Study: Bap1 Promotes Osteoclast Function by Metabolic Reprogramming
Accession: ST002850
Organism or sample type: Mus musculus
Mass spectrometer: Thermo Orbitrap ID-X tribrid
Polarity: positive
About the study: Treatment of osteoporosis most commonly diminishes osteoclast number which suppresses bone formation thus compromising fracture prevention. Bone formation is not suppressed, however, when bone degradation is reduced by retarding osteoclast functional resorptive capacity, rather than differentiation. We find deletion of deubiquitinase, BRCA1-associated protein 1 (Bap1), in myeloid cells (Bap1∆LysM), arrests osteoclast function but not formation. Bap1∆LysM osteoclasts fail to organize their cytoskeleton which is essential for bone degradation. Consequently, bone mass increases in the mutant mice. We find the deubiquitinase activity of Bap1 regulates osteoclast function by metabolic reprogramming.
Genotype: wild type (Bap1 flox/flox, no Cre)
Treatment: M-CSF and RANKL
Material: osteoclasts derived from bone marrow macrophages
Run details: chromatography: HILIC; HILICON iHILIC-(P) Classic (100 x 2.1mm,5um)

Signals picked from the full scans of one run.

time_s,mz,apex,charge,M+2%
355,132.082,3.3e5,-,-
355,712.049,2.6e5,3,-
357,132.077,1.6e8,1,-
357,148.061,6.2e6,1,1
357,389.180,2.0e6,1,-
357,104.107,8.8e5,-,-
357,362.084,4.0e5,-,-
357,258.120,2.4e5,-,-
357,258.102,2.3e5,-,-
358,90.055,4.7e6,1,-
358,110.027,1.1e6,-,-
358,515.213,8.1e5,1,-
358,284.106,4.0e5,-,-
358,258.118,2.5e5,-,-
358,173.479,2.4e5,-,-
360,280.092,3.2e5,-,-
362,129.066,4.9e5,-,-
362,345.078,2.4e5,-,-
362,132.083,2.2e5,-,-
364,132.077,7.0e7,-,-
364,147.076,1.2e6,-,-
365,570.325,5.7e5,1,-
365,88.039,3.2e5,-,-
367,134.045,2.4e6,1,-
369,147.077,1.4e7,1,-
369,130.050,8.1e6,1,-
369,664.117,4.0e6,1,4
369,84.044,1.3e6,1,-
369,133.061,9.6e5,1,-
369,101.071,2.1e5,-,-
371,130.050,7.1e6,1,-
371,627.357,2.2e5,1,-
371,123.055,2.1e5,-,-
374,271.153,4.0e6,2,-
374,90.055,3.1e6,1,-
374,541.298,1.3e6,1,-
374,104.071,1.2e6,1,-
374,391.201,6.5e5,1,-
374,144.982,2.2e5,-,-
376,87.044,4.2e5,-,-
376,86.060,3.2e5,-,-
378,132.077,4.5e6,-,-
378,90.055,3.1e6,1,-
378,552.775,2.9e5,2,-
378,405.209,2.5e5,1,-
382,184.073,9.2e6,1,1
382,212.095,9.8e5,1,-
382,106.050,5.7e5,-,-
382,185.077,4.5e5,1,-
382,262.051,2.1e5,-,-
383,325.043,1.4e6,1,2
383,102.128,4.4e5,-,-
385,132.077,2.3e6,-,-
385,92.037,4.9e5,-,-
385,304.162,2.9e5,1,-
387,216.063,8.7e5,1,2
387,144.982,2.6e5,-,-
389,203.114,3.7e6,1,-
389,276.155,3.8e5,1,-
391,216.063,2.3e6,1,1
391,483.292,1.3e6,1,-
391,212.095,1.1e6,-,-
391,428.261,5.1e5,1,-
391,402.235,3.4e5,1,-
391,198.053,2.6e5,-,-
392,175.108,5.1e5,1,-
394,122.096,3.6e5,-,-
394,279.150,3.4e5,2,-
396,317.193,6.3e5,1,-
399,92.037,4.9e5,-,-
399,534.636,2.3e5,3,-
403,102.128,5.1e5,1,-
408,608.089,4.5e5,1,5
410,343.209,2.2e5,1,-
414,142.026,1.4e6,1,-
414,315.203,2.8e5,1,-
416,615.155,8.2e5,1,5
417,246.156,5.2e5,1,-
419,324.059,1.2e6,1,1
419,212.095,9.2e5,1,-
419,112.051,3.5e5,-,-
419,258.110,2.2e5,1,-
421,218.150,6.2e5,1,-
421,122.096,4.0e5,-,-
429,262.151,3.5e5,1,-
429,144.982,3.1e5,-,-
431,122.096,4.5e5,-,-
431,92.037,4.2e5,-,-
431,106.086,3.7e5,1,-
431,234.145,3.1e5,1,-
431,301.187,2.5e5,1,-
432,218.125,2.1e5,1,-
434,88.112,2.4e5,-,-
434,447.068,2.1e5,-,-
436,349.183,2.9e5,1,-
438,132.077,1.0e6,-,-
438,144.982,3.4e5,-,-
440,88.112,4.8e5,1,-
440,92.037,4.3e5,-,-
440,321.177,2.7e5,1,-
